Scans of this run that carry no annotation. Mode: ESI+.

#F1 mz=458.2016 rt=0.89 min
strong (>30%): 121.0634 152.1048 458.1996
medium (5-30%): 97.0268 122.0652 127.0362 153.1068 314.1580 396.2041
weak (<5%): 145.0462

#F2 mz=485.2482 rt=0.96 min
strong (>30%): 188.0687
medium (5-30%): 146.0588 189.0720 205.0948
weak (<5%): 144.0796 147.0598 159.0901 206.0974

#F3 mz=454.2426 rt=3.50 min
strong (>30%): 95.0838 121.0624 123.0780 141.0890 152.1051 279.1918 413.1781
medium (5-30%): 203.0501 277.1751 371.1672

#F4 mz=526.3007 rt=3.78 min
strong (>30%): 121.0632 127.0370 152.1053 508.2922
medium (5-30%): 109.0272 122.0656 150.0894 153.1077 478.2770 509.2950

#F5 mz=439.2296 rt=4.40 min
strong (>30%): 439.2309
medium (5-30%): 203.0524 259.1689 355.1708 397.1803 437.2158
weak (<5%): 93.0684 105.0310 193.1179 359.1111

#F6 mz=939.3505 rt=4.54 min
strong (>30%): 303.0844
medium (5-30%): 121.0995 149.0949 167.1040 177.0516 304.0877 311.1464 315.0844 339.0848 345.0963

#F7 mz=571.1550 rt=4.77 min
strong (>30%): 345.0954 347.0753
medium (5-30%): 330.0726 332.0518 346.0981 348.0791
weak (<5%): 109.0276 127.0379 312.0621 349.0791

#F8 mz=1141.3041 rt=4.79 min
strong (>30%): 345.0958
medium (5-30%): 346.0981 347.0740 633.1830 777.2222 778.2261 795.2344 796.2335
weak (<5%): 589.1877 759.2172

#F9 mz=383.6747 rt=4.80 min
strong (>30%): 374.6694 383.6744
medium (5-30%): 107.0490 130.0631 298.1324 360.6736 368.6696 369.1711 369.6767 375.1731

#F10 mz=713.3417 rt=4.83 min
strong (>30%): 685.3460 686.3491 713.3417
medium (5-30%): 159.0900 212.1369 256.1427 284.1379 381.1913 528.2615 642.3050

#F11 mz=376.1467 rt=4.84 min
strong (>30%): 130.0632 376.1486
medium (5-30%): 131.0641 170.0584 269.1111 312.1206 324.1251 362.6559 367.1381
weak (<5%): 362.1484

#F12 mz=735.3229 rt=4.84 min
strong (>30%): 735.3237
medium (5-30%): 282.1471 376.1468
weak (<5%): 127.0379 131.0466 177.0541 283.1500 377.1485 707.3282 732.3240

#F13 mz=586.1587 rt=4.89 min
strong (>30%): 345.0958 377.0880
medium (5-30%): 331.0819 346.0976 347.0400 359.1099 378.0900 391.0987 421.0414 439.0547

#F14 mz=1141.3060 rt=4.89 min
strong (>30%): 345.0961 795.2357
medium (5-30%): 346.0987 347.0759 777.2224 796.2399
weak (<5%): 778.2309 797.2393

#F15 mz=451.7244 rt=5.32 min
strong (>30%): 451.7270
medium (5-30%): 267.1371 345.6678 346.1695 352.6755 381.1867 388.1929 402.2101 437.7249 438.2291

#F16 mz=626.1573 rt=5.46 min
strong (>30%): 623.0328
medium (5-30%): 541.0096 622.0272 624.0348
weak (<5%): 475.9908 476.9929 477.9868 478.9926 540.0013 559.0205

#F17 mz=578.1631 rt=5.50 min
strong (>30%): 371.0594 379.0712 386.0833 401.1061
medium (5-30%): 377.0783 380.0645 387.0869 394.0974 395.0939 578.1616

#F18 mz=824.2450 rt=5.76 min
strong (>30%): 425.1202
medium (5-30%): 395.0730 410.0963 426.1237
weak (<5%): 623.1785 623.6805

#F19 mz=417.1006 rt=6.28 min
strong (>30%): 119.0840
medium (5-30%): 107.0837 120.0869 135.0789 389.0853
weak (<5%): 91.0528 108.0888 133.0623 361.0856 404.1077

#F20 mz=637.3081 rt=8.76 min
strong (>30%): 393.0850 525.1781 581.2441 637.3047
medium (5-30%): 337.0224 394.0894 469.1167 526.1854 582.2480 583.2438

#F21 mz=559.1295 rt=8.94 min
strong (>30%): 559.1290
medium (5-30%): 223.0614 225.0576 357.0688 358.0619
weak (<5%): 299.0627 356.0686

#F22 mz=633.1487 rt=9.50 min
strong (>30%): 633.1501
medium (5-30%): 223.0593 225.0428 285.0123 300.0588 355.0675 356.0700 357.0643
weak (<5%): 227.0334 299.0577

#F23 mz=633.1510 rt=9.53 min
strong (>30%): 633.1483
medium (5-30%): 223.0609 225.0643 285.0112 299.0575 300.0635 301.0567 355.0658 356.0702 357.0655

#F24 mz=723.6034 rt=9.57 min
strong (>30%): 723.6017
weak (<5%): 148.9955 595.4677 599.5030 600.5020 721.4846

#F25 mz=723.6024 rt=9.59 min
strong (>30%): 723.6014
medium (5-30%): 599.5071
weak (<5%): 148.9960 335.2586 595.4728 600.5089 601.5149 721.4859

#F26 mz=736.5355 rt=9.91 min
strong (>30%): 736.5351
weak (<5%): 277.1784 589.4406 613.5142

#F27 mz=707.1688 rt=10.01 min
strong (>30%): 707.1689
medium (5-30%): 357.0662
weak (<5%): 223.0600 287.0082 299.0638 300.0583 301.0559 355.0699 356.0713 361.0244

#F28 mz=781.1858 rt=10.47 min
strong (>30%): 781.1885
medium (5-30%): 184.0709 223.0622 299.0621 300.0583 301.0583 355.0683 356.0701 357.0693 373.1005

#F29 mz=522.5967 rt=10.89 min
strong (>30%): 522.5967
medium (5-30%): 190.8993

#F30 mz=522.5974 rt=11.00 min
strong (>30%): 522.5984
weak (<5%): 298.3452

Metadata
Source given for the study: food metagenome
MS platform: maXis
Preparation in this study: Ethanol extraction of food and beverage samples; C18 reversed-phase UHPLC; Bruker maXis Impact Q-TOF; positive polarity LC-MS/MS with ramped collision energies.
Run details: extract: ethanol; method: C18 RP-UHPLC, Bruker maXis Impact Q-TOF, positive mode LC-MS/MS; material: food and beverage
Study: Global Foodomics dataset 3500
Tags: food
